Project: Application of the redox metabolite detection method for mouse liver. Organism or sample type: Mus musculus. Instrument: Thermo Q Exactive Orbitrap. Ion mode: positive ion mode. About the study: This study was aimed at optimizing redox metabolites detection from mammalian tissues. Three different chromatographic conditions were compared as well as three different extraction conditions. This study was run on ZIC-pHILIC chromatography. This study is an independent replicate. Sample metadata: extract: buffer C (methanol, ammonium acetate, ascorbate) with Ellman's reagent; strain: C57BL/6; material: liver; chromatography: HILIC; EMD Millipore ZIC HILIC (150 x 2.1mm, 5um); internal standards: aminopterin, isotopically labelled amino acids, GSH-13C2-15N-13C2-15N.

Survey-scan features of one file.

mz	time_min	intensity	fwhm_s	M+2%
240.142	9.55	3.5e4	24	-
203.053	9.55	2.8e4	8	-
200.201	9.55	2.2e4	15	-
162.113	9.57	1.5e5	6	-
128.954	9.57	1.5e5	21	-
364.121	9.57	1.2e5	8	-
143.082	9.57	4.0e4	49	-
204.134	9.57	3.5e4	12	-
138.091	9.57	2.8e4	47	-
188.130	9.57	2.7e4	37	-
243.965	9.57	2.4e4	18	-
473.102	9.57	2.2e4	14	-
146.165	9.60	6.4e4	33	-
489.043	9.60	3.9e4	14	-
175.071	9.60	3.8e4	11	-
208.191	9.60	3.2e4	43	-
520.436	9.60	3.2e4	47	-
357.283	9.60	2.8e4	38	-
144.928	9.60	2.3e4	9	-
250.051	9.62	1.2e5	20	-
168.044	9.62	1.1e5	20	-
288.119	9.62	6.9e4	20	-
87.044	9.62	6.2e4	24	-
261.121	9.62	5.5e4	14	-
178.946	9.62	5.4e4	11	-
472.340	9.62	4.0e4	75	-
378.053	9.62	4.0e4	18	-
327.078	9.62	3.9e4	41	-
493.350	9.62	3.7e4	20	-
236.998	9.62	3.5e4	24	-
708.487	9.62	3.4e4	44	-
308.279	9.62	3.1e4	21	-
185.117	9.62	3.0e4	17	-
230.006	9.62	2.6e4	11	-
294.122	9.62	2.6e4	12	-
213.185	9.62	2.5e4	12	-
759.221	9.62	2.3e4	32	-
74.114	9.62	2.2e4	11	-
122.060	9.62	2.0e4	9	-
227.114	9.65	1.0e5	15	-
157.134	9.65	3.3e4	59	-
288.105	9.65	3.1e4	11	-
457.158	9.65	3.1e4	29	-
214.006	9.67	4.6e4	11	-
170.042	9.67	3.3e4	8	-
145.061	9.67	2.8e4	11	-
180.062	9.67	2.2e4	12	-
106.050	9.70	1.6e5	15	-
76.039	9.70	1.5e5	17	-
152.049	9.70	1.1e5	14	-
435.300	9.70	6.0e4	131	-
562.095	9.70	3.7e4	11	-
225.196	9.70	3.0e4	39	-
170.118	9.70	2.6e4	18	-
547.081	9.72	5.9e4	15	-
260.027	9.72	4.7e4	12	-
116.107	9.72	4.1e4	46	-
227.034	9.72	3.5e4	12	-
139.018	9.75	1.6e5	53	-
425.044	9.75	8.2e4	17	-
205.053	9.75	6.9e4	12	-
571.016	9.75	6.7e4	12	-
172.072	9.75	5.2e4	17	-
168.123	9.75	5.0e4	32	-
136.064	9.75	4.0e4	9	-
122.096	9.75	2.6e4	11	-
408.368	9.75	2.5e4	15	-
220.182	9.75	2.5e4	30	-
196.039	9.75	2.1e4	11	-
198.085	9.77	7.2e4	15	-
604.043	9.77	3.7e4	8	-
246.097	9.77	3.5e4	12	-
198.053	9.77	3.2e4	12	-
137.046	9.80	1.6e5	6	-
230.096	9.80	1.5e5	11	-
249.108	9.80	1.4e5	12	-
116.071	9.80	1.1e5	6	-
144.102	9.80	8.5e4	18	-
268.104	9.80	8.4e4	8	-
239.102	9.80	7.7e4	23	-
166.086	9.80	6.9e4	12	-
202.071	9.80	6.5e4	14	-
185.092	9.80	5.3e4	9	-
198.037	9.80	5.0e4	9	-
88.039	9.80	4.7e4	18	-
210.197	9.80	4.7e4	107	-
176.055	9.80	4.7e4	11	-
158.118	9.80	4.2e4	30	-
145.050	9.80	4.0e4	33	-
219.098	9.80	3.8e4	18	-
131.118	9.80	3.7e4	50	-
179.064	9.80	3.6e4	72	-
538.135	9.80	3.6e4	12	-
264.108	9.80	3.5e4	8	-
125.038	9.80	3.5e4	17	-
178.009	9.80	3.3e4	9	-
274.103	9.80	3.3e4	17	-
177.091	9.80	3.2e4	44	-
242.063	9.80	3.2e4	8	-
173.154	9.80	3.1e4	44	-
123.080	9.80	3.1e4	35	-
464.144	9.80	2.7e4	26	-
100.024	9.80	2.7e4	25	-
130.061	9.80	2.7e4	11	-
251.070	9.80	2.6e4	11	-
178.131	9.80	2.6e4	33	-
141.066	9.80	2.4e4	24	-
277.179	9.80	2.3e4	14	-
422.338	9.80	2.2e4	20	-
113.107	9.82	1.2e5	111	-
328.057	9.82	8.6e4	14	-
250.093	9.82	6.9e4	23	-
321.092	9.82	6.7e4	15	-
228.037	9.82	6.5e4	12	-
465.377	9.82	5.3e4	123	-
184.139	9.82	4.1e4	15	-
284.032	9.82	3.5e4	9	-
246.156	9.82	3.3e4	14	-
127.075	9.82	3.0e4	17	-
289.273	9.82	2.9e4	36	-
172.141	9.82	2.1e4	15	-
367.139	9.85	1.2e5	9	-
710.117	9.85	1.1e5	11	-
543.022	9.85	8.7e4	17	-
965.099	9.85	8.3e4	14	-
376.026	9.85	6.4e4	12	-
222.029	9.85	5.7e4	14	-
340.028	9.85	5.0e4	19	-
564.998	9.85	4.5e4	12	-
236.113	9.85	3.9e4	51	-
431.384	9.85	3.8e4	44	-
180.160	9.85	2.9e4	30	-
163.079	9.85	2.4e4	14	-
137.096	9.85	2.0e4	9	-
125.000	9.87	9.2e4	14	-
185.071	9.87	9.2e4	14	-
184.062	9.87	7.0e4	17	-
184.085	9.87	5.8e4	11	-
86.096	9.87	4.0e4	11	-
715.028	9.87	4.0e4	11	-
153.127	9.87	2.9e4	24	-
211.169	9.87	2.9e4	41	-
122.060	9.87	2.8e4	28	-
143.154	9.87	2.3e4	18	-
721.047	9.90	9.2e4	11	-
400.051	9.90	6.1e4	11	-
139.055	9.90	5.9e4	14	-
737.011	9.90	3.1e4	6	-
185.117	9.90	2.6e4	21	-
298.096	9.92	9.8e4	21	-
170.129	9.92	3.0e4	44	-
277.043	9.92	2.5e4	10	-
345.034	9.95	1.6e5	10	-
140.011	9.95	9.9e4	15	-
251.994	9.95	7.2e4	13	-
382.981	9.95	6.5e4	10	-
190.047	9.95	5.7e4	13	-
155.010	9.95	4.1e4	11	-
412.944	9.95	3.7e4	8	-
302.063	9.95	3.6e4	10	-
258.984	9.95	3.5e4	13	-
404.962	9.95	3.5e4	8	-
430.040	9.95	3.0e4	13	-
257.999	9.95	2.8e4	9	-
294.962	9.95	2.5e4	9	-
106.086	9.95	2.3e4	17	-
278.269	9.95	2.2e4	17	-
550.218	9.95	2.1e4	16	-
572.488	9.97	1.3e5	127	-
272.980	9.97	1.2e5	16	-
367.016	9.97	1.2e5	10	-
218.079	9.97	7.8e4	12	-
410.980	9.97	7.0e4	12	-
561.013	9.97	5.5e4	8	-
293.021	9.97	4.9e4	15	-
238.967	9.97	4.8e4	19	-
113.071	9.97	4.8e4	13	-
232.959	9.97	4.4e4	14	-
367.004	9.97	4.3e4	8	-
118.069	9.97	3.7e4	49	-
298.976	9.97	3.7e4	12	-
375.002	9.97	3.3e4	6	-
199.017	9.97	3.0e4	10	-
237.170	9.97	2.7e4	51	-
198.113	9.97	2.5e4	8	-
183.102	9.97	2.5e4	23	-
187.133	9.97	2.1e4	17	-
253.008	10.00	1.3e5	13	-
310.113	10.00	5.9e4	17	-
622.033	10.00	4.4e4	9	-
447.004	10.00	3.4e4	8	-
141.139	10.00	2.6e4	12	-
145.061	10.00	2.4e4	12	-
360.150	10.04	9.6e4	30	-
519.039	10.04	7.2e4	12	-
430.994	10.04	5.1e4	11	-
541.021	10.04	4.7e4	8	-
115.112	10.04	4.2e4	111	-
546.464	10.04	2.8e4	16	-
109.101	10.04	2.7e4	19	-
